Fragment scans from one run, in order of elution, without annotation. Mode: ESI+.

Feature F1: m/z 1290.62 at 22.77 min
{"ions": [[379.3416, 0.25], [470.3781, 0.22], [653.1495, 0.43], [911.9192, 0.29], [1007.4377, 0.21], [1024.5364, 0.25], [1037.3514, 0.48], [1077.7693, 0.19], [1132.8649, 0.34], [1139.9413, 0.33], [1168.6404, 0.19], [1182.1888, 0.22], [1188.6057, 0.29], [1203.7225, 0.19], [1247.6597, 0.21], [1272.8755, 1.00], [1274.0269, 0.18], [1288.8613, 0.21]]}

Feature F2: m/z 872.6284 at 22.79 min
{"ions": [[309.2908, 0.54], [335.3152, 0.02], [353.3296, 0.04], [397.2515, 0.02], [441.2747, 0.05], [687.7167, 0.08], [811.6226, 0.03], [812.6705, 0.06], [855.0095, 0.13], [855.6793, 1.00]]}

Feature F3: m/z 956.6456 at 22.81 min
{"ions": [[227.1606, 0.07], [309.3066, 0.43], [353.2493, 0.02], [895.6045, 0.02], [896.6494, 0.08], [939.0693, 0.11], [939.6837, 1.00]]}

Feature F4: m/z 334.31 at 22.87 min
{"ions": [[123.0946, 0.05], [127.1076, 0.11], [141.0999, 0.17], [154.1825, 0.05], [168.2042, 0.06], [180.1895, 0.11], [190.1335, 0.04], [192.1700, 0.04], [194.1863, 0.11], [204.1401, 0.07], [208.1818, 0.33], [218.1232, 0.06], [222.2368, 0.04], [232.1919, 0.05], [236.1994, 0.04], [306.3417, 0.04], [316.2816, 1.00], [317.0302, 0.04]]}

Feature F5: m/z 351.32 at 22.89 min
{"ions": [[127.0950, 0.18], [137.1812, 0.03], [149.1448, 0.02], [165.1616, 0.04], [191.2263, 0.05], [205.2430, 0.02], [239.2244, 1.00], [239.9267, 0.03], [267.2971, 0.03], [281.3191, 0.02], [293.3148, 0.15], [295.3417, 0.02], [309.3651, 0.04], [333.3432, 0.51], [334.3834, 0.02]]}

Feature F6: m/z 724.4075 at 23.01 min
{"ions": [[233.1853, 0.16], [309.3518, 0.61], [310.2526, 0.30], [364.2515, 0.22], [590.8182, 0.16], [637.2457, 0.15], [638.4306, 0.35], [661.5508, 0.36], [665.4351, 0.25], [666.6843, 0.21], [668.5940, 0.19], [679.7327, 0.23], [688.9275, 0.14], [689.6141, 0.20], [692.5638, 0.18], [706.4830, 0.61], [707.3675, 1.00], [715.7083, 0.47]]}

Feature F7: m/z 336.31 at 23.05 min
{"ions": [[112.0380, 0.27], [142.1733, 0.02], [149.1666, 0.03], [151.1451, 0.03], [170.1179, 0.03], [175.1664, 0.02], [184.1721, 0.02], [193.2438, 0.02], [224.2025, 1.00], [224.8668, 0.03], [226.2428, 0.05], [235.2467, 0.03], [266.2977, 0.03], [280.2927, 0.04], [301.2663, 0.33], [318.3063, 0.26], [319.3095, 0.97]]}

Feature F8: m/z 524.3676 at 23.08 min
{"ions": [[184.1045, 0.35], [469.1810, 0.35], [506.4467, 1.00]]}

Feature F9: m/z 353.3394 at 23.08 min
{"ions": [[95.0848, 0.40], [97.1005, 0.46], [109.1006, 1.00], [111.1162, 0.51], [123.1163, 0.77], [125.1319, 0.16], [127.1112, 0.18], [135.1165, 0.11], [137.1319, 0.49], [149.1318, 0.28], [151.1475, 0.64], [163.1474, 0.12], [165.1630, 0.19], [177.1629, 0.11], [191.1786, 0.35], [193.1944, 0.17], [335.2932, 0.12], [353.3366, 0.11]]}

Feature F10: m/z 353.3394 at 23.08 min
{"ions": [[95.1287, 0.37], [109.1211, 0.66], [123.1570, 0.64], [125.1521, 0.18], [127.1266, 0.16], [137.1467, 0.43], [151.1830, 0.93], [165.1985, 0.47], [179.2152, 0.23], [191.2217, 0.42], [193.2229, 0.69], [207.2390, 0.13], [233.2376, 0.21], [297.3205, 0.12], [317.3695, 0.70], [335.3440, 1.00], [336.3675, 0.43], [353.3426, 0.22]]}

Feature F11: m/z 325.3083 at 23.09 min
{"ions": [[95.0848, 0.68], [97.1005, 0.50], [109.1005, 1.00], [111.1163, 0.48], [121.1005, 0.33], [123.1163, 0.94], [135.0796, 0.27], [135.1162, 0.23], [137.1320, 0.53], [149.1320, 0.25], [151.1475, 0.55], [163.1474, 0.32], [165.1632, 0.28], [191.1786, 0.22], [289.2877, 0.19], [307.2621, 0.45], [307.2971, 0.28], [325.3055, 0.88]]}

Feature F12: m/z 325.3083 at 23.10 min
{"ions": [[109.1029, 0.09], [111.1125, 0.05], [123.1270, 0.09], [137.1017, 0.06], [141.1797, 0.04], [151.1311, 0.10], [165.2061, 0.14], [177.1659, 0.04], [179.2034, 0.05], [191.2063, 0.07], [205.2502, 0.04], [211.2193, 0.04], [267.2936, 0.05], [280.2202, 0.04], [289.2787, 0.30], [298.3461, 0.11], [307.3087, 1.00], [308.3485, 0.05]]}

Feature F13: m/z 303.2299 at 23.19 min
{"ions": [[107.0912, 0.06], [135.0707, 0.04], [149.1219, 0.12], [173.0631, 0.03], [177.1703, 0.05], [191.1597, 0.23], [201.1363, 1.00], [203.2448, 0.02], [205.1881, 0.03], [217.1511, 0.05], [219.1714, 0.14], [233.2368, 0.15], [245.2047, 0.03], [247.1825, 0.07], [259.2681, 0.03], [285.2258, 0.28], [286.2748, 0.02]]}

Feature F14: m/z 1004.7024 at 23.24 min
{"ions": [[309.2891, 0.51], [335.2800, 0.04], [353.2655, 0.07], [397.2942, 0.03], [441.2830, 0.06], [485.4053, 0.02], [529.4419, 0.02], [679.3935, 0.04], [899.6323, 0.03], [943.6783, 0.03], [987.6739, 1.00]]}

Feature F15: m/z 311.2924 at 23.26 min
{"ions": [[95.1167, 0.06], [109.0855, 0.13], [111.1184, 0.07], [123.1411, 0.11], [125.0927, 0.04], [137.1081, 0.08], [149.1561, 0.09], [151.1358, 0.15], [165.1702, 0.12], [183.2224, 0.05], [191.1981, 0.16], [209.1819, 0.04], [235.2675, 0.04], [253.3064, 0.04], [255.2009, 0.05], [275.2908, 0.45], [279.2718, 0.04], [293.2996, 1.00]]}

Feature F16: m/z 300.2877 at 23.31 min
{"ions": [[95.0848, 0.10], [97.1004, 0.04], [109.1006, 0.07], [123.1166, 0.05], [137.1317, 0.02], [140.1425, 0.02], [239.2359, 0.09], [270.2771, 0.04], [272.2939, 0.04], [282.2781, 0.27], [282.3165, 0.02], [283.2620, 0.83], [300.2885, 1.00]]}

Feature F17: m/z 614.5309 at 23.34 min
{"ions": [[140.1205, 0.05], [363.2987, 0.02], [460.4622, 0.12], [475.4628, 0.27], [476.3913, 0.03], [501.5853, 0.11], [502.4669, 1.00], [503.4572, 0.12], [542.6266, 0.02], [596.5568, 0.20], [597.5048, 0.06], [599.5690, 0.03]]}

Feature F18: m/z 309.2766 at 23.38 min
{"ions": [[97.1120, 0.07], [109.1329, 0.08], [111.1110, 0.06], [123.1374, 0.09], [137.1263, 0.08], [151.1440, 0.08], [165.1398, 0.20], [179.1971, 0.09], [183.1718, 0.12], [193.1806, 0.06], [197.1654, 0.06], [207.1137, 0.11], [225.1630, 0.09], [251.1995, 0.07], [253.2093, 0.09], [263.2646, 0.12], [273.2745, 0.18], [291.3008, 1.00]]}

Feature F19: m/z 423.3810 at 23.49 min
{"ions": [[95.0848, 0.23], [97.1005, 0.19], [109.1006, 0.56], [111.0798, 0.14], [111.1163, 0.18], [121.1006, 0.11], [123.1163, 0.42], [137.1319, 0.22], [139.1111, 0.10], [140.1428, 0.12], [149.1319, 0.15], [151.1475, 0.39], [163.1474, 0.17], [177.1630, 0.11], [191.1786, 0.14], [367.2245, 0.13], [387.3605, 0.21], [405.3706, 1.00]]}

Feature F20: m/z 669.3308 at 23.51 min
{"ions": [[147.1161, 0.03], [171.1373, 0.04], [181.0254, 0.46], [199.1686, 0.03], [227.0459, 0.04], [245.0928, 0.09], [283.1080, 0.09], [283.2623, 0.02], [297.1223, 0.02], [301.1549, 0.15], [313.1184, 0.25], [331.1294, 0.04], [369.1809, 1.00], [501.1419, 0.10], [557.2040, 0.36], [583.2545, 0.03], [613.2661, 0.41], [669.3290, 0.08]]}

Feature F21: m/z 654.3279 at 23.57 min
{"ions": [[90.0921, 0.04], [97.8932, 0.04], [162.8057, 0.06], [169.8606, 0.05], [173.8372, 0.05], [256.1153, 0.05], [267.1737, 0.05], [311.2850, 0.07], [341.0696, 0.05], [341.8766, 0.05], [355.3456, 0.05], [393.0869, 0.08], [465.5223, 0.05], [525.1808, 0.29], [573.6785, 0.05], [581.2399, 1.00], [637.3008, 0.42]]}

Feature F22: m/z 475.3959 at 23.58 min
{"ions": [[209.1860, 0.05], [321.3121, 0.28], [322.3159, 0.05], [363.3058, 1.00], [364.3242, 0.13], [401.2904, 0.02], [403.3846, 0.10], [404.4209, 0.02], [419.2302, 0.69], [457.4175, 0.04], [458.4119, 0.02], [460.4014, 0.23], [461.4164, 0.06]]}

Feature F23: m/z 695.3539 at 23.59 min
{"ions": [[284.3043, 0.05], [309.3145, 0.05], [311.2817, 0.13], [369.3473, 0.05], [425.8065, 0.04], [506.5111, 0.07], [531.6768, 0.06], [583.4326, 0.04], [594.5177, 0.06], [633.9143, 0.05], [635.6227, 0.30], [639.3943, 0.06], [660.5318, 0.03], [668.7755, 0.04], [677.5137, 0.15], [678.5776, 1.00], [679.5768, 0.05], [687.0450, 0.73]]}

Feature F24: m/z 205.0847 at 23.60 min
{"ions": [[107.1021, 0.05], [123.1558, 0.06], [135.1510, 0.32], [149.1159, 1.00], [161.1346, 0.03], [163.1950, 0.13], [173.1678, 0.03], [177.1057, 0.06], [187.1337, 0.14]]}

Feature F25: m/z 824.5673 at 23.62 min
{"ions": [[227.1594, 0.10], [309.2847, 0.29], [807.5388, 1.00]]}

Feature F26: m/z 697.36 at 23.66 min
{"ions": [[133.0853, 0.11], [177.1114, 0.03], [309.2772, 1.00], [310.2808, 0.66]]}

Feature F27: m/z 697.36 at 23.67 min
{"ions": [[309.2747, 0.35], [310.2440, 0.21], [323.2858, 0.04], [610.4615, 0.04], [637.3467, 0.07], [639.3642, 0.04], [679.4670, 0.53], [680.4722, 1.00]]}

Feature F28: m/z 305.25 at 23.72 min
{"ions": [[83.1025, 0.10], [123.1622, 0.04], [135.0558, 0.29], [139.1594, 0.05], [149.0997, 0.18], [151.0453, 0.21], [163.1372, 0.10], [165.1001, 0.22], [175.1374, 1.00], [177.1190, 0.18], [179.0554, 0.07], [189.1109, 0.04], [193.1664, 0.04], [203.1207, 0.12], [217.2047, 0.06], [231.1433, 0.07], [259.2393, 0.04], [287.1944, 0.64]]}

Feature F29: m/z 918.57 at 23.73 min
{"ions": [[95.0848, 0.02], [133.0852, 0.19], [134.0891, 0.03], [171.1371, 0.12], [172.1403, 0.04], [177.1122, 0.03], [227.1997, 0.11], [228.2034, 0.07], [309.2771, 1.00], [310.2807, 0.90], [311.2838, 0.36], [393.0839, 0.04], [525.1766, 0.10], [581.2392, 0.43], [599.8110, 0.05], [600.3101, 0.07], [637.3026, 0.11], [918.5798, 0.56]]}

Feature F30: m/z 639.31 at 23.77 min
{"ions": [[337.0226, 0.05], [338.0256, 0.05], [339.0270, 0.04], [393.0845, 0.07], [394.0881, 0.12], [395.0898, 0.11], [470.1181, 0.03], [471.1216, 0.04], [525.1768, 0.02], [526.1816, 0.18], [527.1838, 0.38], [582.2432, 0.21], [583.2461, 1.00], [639.3087, 0.11]]}

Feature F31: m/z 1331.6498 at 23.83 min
{"ions": [[466.4530, 0.55], [573.5276, 0.40], [661.5209, 0.33], [695.6287, 0.42], [747.5287, 0.35], [824.7050, 0.34], [1013.4742, 1.00], [1072.0327, 0.51], [1098.7161, 0.69], [1183.6199, 0.34], [1189.5552, 0.35], [1234.1277, 0.47], [1263.8857, 0.53], [1270.7247, 0.40], [1273.7521, 0.36], [1287.7793, 0.43], [1301.0157, 0.51], [1314.3037, 0.41]]}

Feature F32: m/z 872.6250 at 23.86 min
{"ions": [[309.3238, 0.52], [335.3408, 0.02], [353.3060, 0.05], [441.3314, 0.04], [687.6960, 0.03], [811.6465, 0.02], [855.6551, 1.00]]}

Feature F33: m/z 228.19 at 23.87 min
{"ions": [[95.1227, 0.03], [97.1068, 0.04], [109.1099, 0.03], [151.1395, 0.03], [175.1627, 0.39], [193.1666, 0.85], [210.1864, 0.15], [211.1653, 1.00]]}

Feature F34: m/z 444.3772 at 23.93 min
{"ions": [[167.0659, 0.06], [265.3113, 0.07], [317.6676, 0.05], [318.2729, 0.38], [342.3227, 0.05], [381.3580, 0.15], [384.3573, 0.05], [386.3658, 0.08], [387.7049, 0.07], [388.3309, 0.33], [389.2639, 0.08], [399.3065, 0.15], [408.4239, 0.07], [409.3284, 0.18], [416.4005, 0.06], [426.3308, 1.00], [427.3453, 0.90], [435.4163, 0.41]]}

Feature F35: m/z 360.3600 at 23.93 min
{"ions": [[91.0536, 0.14], [268.2990, 0.26], [360.3609, 1.00]]}

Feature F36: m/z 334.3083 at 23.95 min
{"ions": [[95.0848, 0.17], [109.1006, 0.17], [123.1163, 0.14], [124.1116, 0.08], [127.1112, 0.18], [141.1268, 0.22], [155.1424, 0.13], [166.1583, 0.34], [169.1580, 0.12], [180.1740, 0.49], [194.1534, 0.14], [208.1687, 0.17], [218.1895, 0.08], [222.1844, 0.08], [236.2000, 0.12], [306.3141, 0.12], [316.2985, 0.22], [334.3087, 1.00]]}

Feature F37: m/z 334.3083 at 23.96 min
{"ions": [[123.1395, 0.05], [127.0890, 0.08], [141.1131, 0.14], [168.1646, 0.04], [180.2222, 0.11], [190.2004, 0.04], [192.1682, 0.04], [194.1987, 0.22], [204.2306, 0.04], [208.1613, 0.28], [218.2475, 0.04], [222.2158, 0.04], [232.1944, 0.05], [234.2948, 0.05], [246.2380, 0.06], [260.2714, 0.04], [306.3588, 0.04], [316.3233, 1.00]]}

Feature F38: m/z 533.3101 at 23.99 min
{"ions": [[94.8735, 0.12], [109.1013, 0.23], [109.9849, 0.14], [123.1177, 0.16], [137.1331, 0.13], [149.0600, 0.13], [234.1296, 0.14], [330.8616, 0.12], [377.2985, 0.16], [378.3043, 0.39], [392.3232, 0.30], [405.3204, 0.13], [419.2977, 0.33], [420.3022, 1.00], [421.3084, 0.58], [443.2607, 0.15], [445.8498, 0.13], [473.2980, 0.15]]}

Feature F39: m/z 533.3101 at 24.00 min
{"ions": [[378.3705, 0.10], [379.3793, 0.06], [382.9926, 0.06], [392.3605, 0.22], [419.3373, 0.10], [420.3242, 0.47], [421.3008, 0.33], [445.4426, 0.07], [473.4122, 0.09], [474.4672, 0.08], [475.4624, 0.14], [487.5619, 0.09], [497.4912, 0.06], [514.5159, 0.05], [515.4365, 1.00], [516.4757, 0.20], [517.5311, 0.06], [524.8789, 0.19]]}

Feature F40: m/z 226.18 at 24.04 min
{"ions": [[173.1131, 0.38], [180.1408, 0.03], [191.1535, 0.32], [208.1352, 1.00], [209.1711, 0.61], [226.1813, 0.03]]}

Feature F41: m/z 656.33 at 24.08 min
{"ions": [[199.2446, 0.03], [227.2450, 0.04], [255.2714, 0.03], [371.2802, 0.03], [376.4304, 0.03], [377.3777, 0.03], [544.5214, 0.06], [582.6185, 0.03], [593.5842, 0.08], [596.4874, 0.05], [600.2422, 0.13], [610.4418, 0.03], [611.4661, 0.50], [621.5308, 0.06], [638.3913, 0.23], [639.4323, 1.00], [647.2158, 0.03], [647.9737, 0.04]]}

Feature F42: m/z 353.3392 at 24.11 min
{"ions": [[95.0848, 0.40], [97.1005, 0.44], [109.1005, 1.00], [111.1162, 0.53], [121.1004, 0.10], [123.1163, 0.83], [125.1318, 0.16], [127.1111, 0.19], [135.1163, 0.10], [137.1318, 0.49], [149.1318, 0.29], [151.1474, 0.70], [163.1474, 0.11], [165.1630, 0.19], [177.1632, 0.11], [179.1786, 0.09], [191.1786, 0.37], [193.1942, 0.15]]}

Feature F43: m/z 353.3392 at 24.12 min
{"ions": [[83.0517, 0.17], [95.1134, 0.35], [97.1195, 0.22], [109.0799, 0.69], [111.1145, 0.29], [123.0947, 0.71], [125.0884, 0.22], [137.1353, 0.45], [151.1314, 1.00], [165.1360, 0.49], [179.1741, 0.25], [191.1760, 0.47], [193.1512, 0.80], [233.2027, 0.24], [275.3346, 0.21], [309.2950, 0.27], [317.2969, 0.72], [335.3382, 0.86]]}

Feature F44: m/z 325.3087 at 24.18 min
{"ions": [[95.0847, 0.44], [97.1004, 0.28], [99.0798, 0.11], [107.0849, 0.11], [109.1005, 0.55], [111.1162, 0.23], [121.1004, 0.19], [123.1162, 0.55], [135.0797, 0.17], [135.1162, 0.17], [137.1319, 0.28], [149.1317, 0.19], [151.1474, 0.18], [163.1472, 0.13], [165.1629, 0.16], [289.2888, 0.09], [307.2972, 0.11], [325.3069, 1.00]]}

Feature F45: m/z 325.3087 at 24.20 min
{"ions": [[95.0739, 0.05], [99.0625, 0.03], [109.1072, 0.06], [123.1164, 0.10], [125.1516, 0.03], [135.1199, 0.03], [137.1158, 0.10], [151.1948, 0.06], [179.1812, 0.05], [205.2154, 0.05], [209.2113, 0.03], [251.2545, 0.04], [267.2076, 0.05], [280.2499, 0.05], [289.2986, 0.29], [298.3266, 0.06], [307.2793, 1.00], [308.2573, 0.07]]}

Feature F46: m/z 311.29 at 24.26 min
{"ions": [[69.0724, 0.03], [109.1373, 0.16], [123.1356, 0.12], [127.1434, 0.03], [135.1498, 0.04], [149.1565, 0.15], [167.1783, 0.08], [177.1883, 0.06], [179.2119, 0.07], [191.1929, 0.25], [199.2437, 0.04], [219.2365, 0.05], [237.2682, 0.04], [253.2959, 0.05], [255.2298, 0.04], [265.2370, 0.04], [275.3109, 0.52], [293.2814, 1.00]]}

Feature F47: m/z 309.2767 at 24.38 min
{"ions": [[97.0956, 0.05], [109.1190, 0.07], [123.0712, 0.07], [137.0802, 0.08], [151.1786, 0.09], [165.1707, 0.19], [179.1634, 0.10], [183.1452, 0.12], [193.1683, 0.07], [197.1462, 0.07], [207.1255, 0.10], [211.1483, 0.07], [225.1605, 0.11], [239.1768, 0.05], [253.2015, 0.06], [263.2721, 0.15], [273.2486, 0.18], [291.2963, 1.00]]}

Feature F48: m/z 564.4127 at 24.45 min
{"ions": [[282.2744, 0.04], [283.2556, 0.02], [309.3200, 0.09], [480.3741, 1.00], [481.3898, 0.07], [508.3913, 0.42], [509.4762, 0.03], [546.7377, 0.13], [547.4532, 0.44]]}

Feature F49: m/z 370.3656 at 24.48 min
{"ions": [[106.1022, 0.03], [270.3046, 0.02], [296.2625, 0.03], [310.3470, 0.04], [314.2392, 0.04], [324.3552, 0.11], [325.3477, 0.03], [335.3009, 0.02], [342.4230, 0.08], [352.3620, 1.00], [353.3019, 0.45], [355.1008, 0.02]]}

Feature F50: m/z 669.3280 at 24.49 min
{"ions": [[181.0253, 0.11], [245.0928, 0.05], [283.1081, 0.05], [301.1549, 0.06], [313.1185, 0.14], [369.1808, 0.86], [501.1415, 0.04], [557.2041, 0.41], [613.2657, 1.00], [669.3282, 0.44]]}

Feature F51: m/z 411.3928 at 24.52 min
{"ions": [[149.1403, 0.12], [233.1037, 0.06], [281.1677, 0.07], [289.2396, 0.34], [293.3321, 0.06], [299.3055, 0.07], [309.3303, 0.08], [327.1848, 0.06], [337.2890, 0.08], [351.4118, 0.14], [355.2185, 0.61], [356.2629, 0.07], [365.4388, 0.08], [369.1126, 0.13], [375.4349, 0.14], [393.3478, 1.00], [394.4084, 0.20], [411.3950, 0.56]]}

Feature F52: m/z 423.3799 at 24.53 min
{"ions": [[95.0848, 0.20], [97.1005, 0.17], [109.1005, 0.51], [111.0797, 0.11], [111.1162, 0.18], [121.1005, 0.11], [123.1162, 0.37], [137.1318, 0.21], [139.1111, 0.11], [149.1318, 0.13], [151.1474, 0.41], [163.1474, 0.18], [165.1629, 0.10], [177.1630, 0.11], [191.1785, 0.14], [205.1942, 0.08], [387.3602, 0.21], [405.3704, 1.00]]}

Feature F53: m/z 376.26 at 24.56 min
{"ions": [[83.1144, 0.14], [99.1201, 0.04], [109.0898, 0.06], [113.0023, 0.41], [127.1366, 0.06], [131.0452, 1.00], [149.1519, 0.05], [155.0938, 0.06], [236.2220, 0.06], [250.1989, 0.11], [293.1966, 0.08], [302.3052, 0.08], [320.2456, 0.06], [331.0203, 0.05], [341.1674, 0.05], [357.3559, 0.12], [358.3079, 0.57], [359.2061, 0.23]]}

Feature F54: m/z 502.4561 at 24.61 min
{"ions": [[140.0883, 0.08], [251.1752, 0.03], [363.3075, 0.46], [389.4056, 0.09], [390.3161, 1.00], [391.1111, 0.04], [485.4242, 0.03]]}

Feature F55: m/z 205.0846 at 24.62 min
{"ions": [[107.1230, 0.04], [135.1149, 0.39], [145.1236, 0.03], [147.8720, 0.02], [149.0522, 1.00], [163.1268, 0.07], [177.1747, 0.05]]}

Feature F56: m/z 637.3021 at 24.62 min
{"ions": [[147.1162, 0.02], [310.2808, 0.02], [337.0220, 0.09], [353.1861, 0.10], [393.0846, 0.26], [449.1472, 0.02], [469.1145, 0.05], [525.1765, 0.39], [581.2382, 1.00], [637.3006, 0.93]]}

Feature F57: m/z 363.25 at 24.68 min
{"ions": [[99.1089, 0.42], [123.1147, 0.07], [149.1224, 0.12], [177.2231, 0.05], [195.2067, 0.06], [205.2448, 0.05], [209.1930, 0.06], [237.2274, 0.06], [247.1073, 1.00], [251.2360, 0.18], [265.2040, 0.15], [279.2411, 0.06], [293.3632, 0.06], [305.3713, 0.13], [307.1426, 0.18], [327.4019, 0.08], [344.6982, 0.05], [345.3509, 0.72]]}

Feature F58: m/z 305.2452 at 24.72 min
{"ions": [[107.0486, 0.03], [109.1006, 0.06], [135.0799, 0.27], [147.0798, 0.05], [149.0955, 0.11], [151.0747, 0.30], [161.0955, 0.05], [163.1113, 0.03], [165.0904, 0.25], [165.1630, 0.02], [175.1111, 0.44], [177.1266, 0.04], [179.1059, 0.04], [189.1270, 0.04], [203.1422, 0.08], [217.1584, 0.04], [287.2358, 0.03], [305.2459, 1.00]]}

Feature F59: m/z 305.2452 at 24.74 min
{"ions": [[83.0874, 0.14], [109.1033, 0.05], [135.1099, 0.29], [149.1961, 0.21], [151.0745, 0.23], [163.1403, 0.11], [165.1095, 0.29], [175.1124, 1.00], [177.1263, 0.23], [179.1339, 0.05], [189.2252, 0.05], [193.1331, 0.05], [203.1819, 0.14], [205.2025, 0.04], [217.1640, 0.07], [221.1148, 0.04], [231.1901, 0.10], [287.2800, 0.65]]}

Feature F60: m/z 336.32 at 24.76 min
{"ions": [[149.1407, 0.02], [156.1245, 0.02], [165.2088, 0.02], [170.1634, 0.03], [184.1620, 0.02], [210.2245, 0.02], [212.1973, 0.04], [224.2401, 0.05], [226.2504, 0.05], [235.2465, 0.03], [240.2862, 0.04], [252.2633, 0.04], [254.2662, 0.03], [266.3099, 0.03], [280.3073, 0.03], [301.2893, 0.37], [318.2982, 0.15], [319.3229, 1.00]]}

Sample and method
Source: Homo sapiens
Mass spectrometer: LTQ Orbitrap Velos
This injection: material: primary human microvascular endothelial cells; time: 12 h; treatment: icMERS-CoV infection; method: lipidomics, positive mode, HSS T3 column, LTQ Orbitrap Velos; extract: MPLEx chloroform phase (lipids)
Dataset: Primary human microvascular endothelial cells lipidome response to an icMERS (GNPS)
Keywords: omics, lipidomics, MERS-CoV
Accession: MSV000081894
